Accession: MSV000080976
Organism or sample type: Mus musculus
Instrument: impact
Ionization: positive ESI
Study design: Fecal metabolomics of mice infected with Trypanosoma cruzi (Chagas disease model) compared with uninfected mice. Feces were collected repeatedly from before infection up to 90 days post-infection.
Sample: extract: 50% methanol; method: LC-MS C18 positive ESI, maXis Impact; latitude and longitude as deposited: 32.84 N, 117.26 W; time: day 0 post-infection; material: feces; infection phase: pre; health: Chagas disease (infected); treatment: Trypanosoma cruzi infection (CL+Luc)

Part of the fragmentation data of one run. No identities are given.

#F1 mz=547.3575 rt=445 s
518.339 100
103.042 92

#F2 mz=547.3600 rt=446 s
547.352 100
511.334 6
487.274 6
375.211 5
313.201 5
184.076 16
131.078 5
81.078 7

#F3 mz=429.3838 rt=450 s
205.115 3
179.109 2
166.097 16
165.095 100
163.079 3
151.079 3
149.102 3
109.108 2
95.091 3

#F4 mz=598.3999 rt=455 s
419.220 99
403.361 93
233.187 90
175.136 100

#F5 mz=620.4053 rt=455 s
617.432 23
558.022 30
541.002 24
540.002 100
477.990 26
175.136 32
165.096 64
117.097 30
103.045 35

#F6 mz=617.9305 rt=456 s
615.413 46
579.337 51
540.008 69
463.262 45
351.960 43
157.132 54
117.094 100
87.048 52

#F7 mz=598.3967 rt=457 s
569.374 100
175.137 89
117.095 92

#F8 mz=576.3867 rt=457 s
574.380 91
573.383 83
547.870 83
117.093 100

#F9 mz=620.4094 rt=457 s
617.428 24
591.396 29
558.016 26
540.006 71
520.275 21
477.988 30
415.976 26
165.095 100
103.045 22

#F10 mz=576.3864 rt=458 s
433.242 75
375.191 62
175.136 83
157.108 65
117.095 98
103.043 63
87.048 100

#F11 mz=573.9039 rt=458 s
547.860 62
547.363 46
491.289 52
276.065 57
133.091 47
117.096 100

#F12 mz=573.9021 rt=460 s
547.367 100
375.202 69
175.140 74
117.097 69

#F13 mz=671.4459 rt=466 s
643.432 53
642.419 65
186.129 100
175.136 86
117.093 78

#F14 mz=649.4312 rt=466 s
647.438 100
613.409 99
157.125 84
117.094 89

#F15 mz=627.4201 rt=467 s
624.036 76
598.404 73
593.362 72
457.340 78
175.136 100

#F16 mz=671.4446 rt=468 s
565.317 100
333.157 59
313.200 63
186.128 58
117.093 95
115.083 75
87.049 80

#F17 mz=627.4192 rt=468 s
599.412 38
419.227 39
361.193 38
309.237 43
175.137 100
117.097 67
87.049 44

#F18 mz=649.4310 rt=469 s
620.920 73
620.406 49
579.336 69
405.215 56
186.124 57
175.137 88
163.101 68
157.126 100
117.092 50
103.048 51

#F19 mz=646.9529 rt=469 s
637.373 76
620.420 57
580.349 41
175.136 62
133.091 44
117.095 100

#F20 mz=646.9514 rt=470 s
643.438 55
620.922 35
579.343 43
471.385 100
463.246 36
175.137 32
157.108 46
117.095 61

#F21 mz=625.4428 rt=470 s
623.395 5
623.032 25
622.030 100
621.966 7
598.898 5
593.353 5
558.023 6
540.010 14
475.994 6
419.224 5
389.251 6
361.183 5
343.177 5
255.161 5
175.136 11
117.095 19
103.044 5

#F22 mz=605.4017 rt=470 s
433.240 8
432.392 8
375.200 14
175.134 9
166.099 10
165.095 100
117.097 12
111.119 8
103.045 8
97.106 8

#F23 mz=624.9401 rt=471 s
623.037 12
622.030 100
621.904 3
621.820 3
621.412 4
598.903 5
558.022 5
540.006 6
477.985 3
393.971 6
186.129 3
175.136 5
117.095 6
103.042 3
99.082 3

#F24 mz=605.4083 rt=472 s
603.404 9
576.888 9
576.383 10
491.283 10
433.245 9
389.253 10
175.136 10
165.095 100
117.097 17
103.043 13

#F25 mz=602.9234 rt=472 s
576.383 40
549.335 48
389.258 51
375.199 45
186.129 47
175.136 52
165.096 100
117.095 60

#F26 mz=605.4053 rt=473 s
165.096 100
157.109 32

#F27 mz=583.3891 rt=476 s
583.879 58
583.378 100

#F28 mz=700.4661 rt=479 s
449.240 39
389.244 34
233.178 28
175.135 49
117.094 100
103.045 56

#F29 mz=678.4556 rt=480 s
649.431 37
389.244 28
233.177 36
175.137 66
157.109 29
117.095 100

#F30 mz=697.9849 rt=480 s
694.964 30
694.469 71
175.138 29
117.095 100
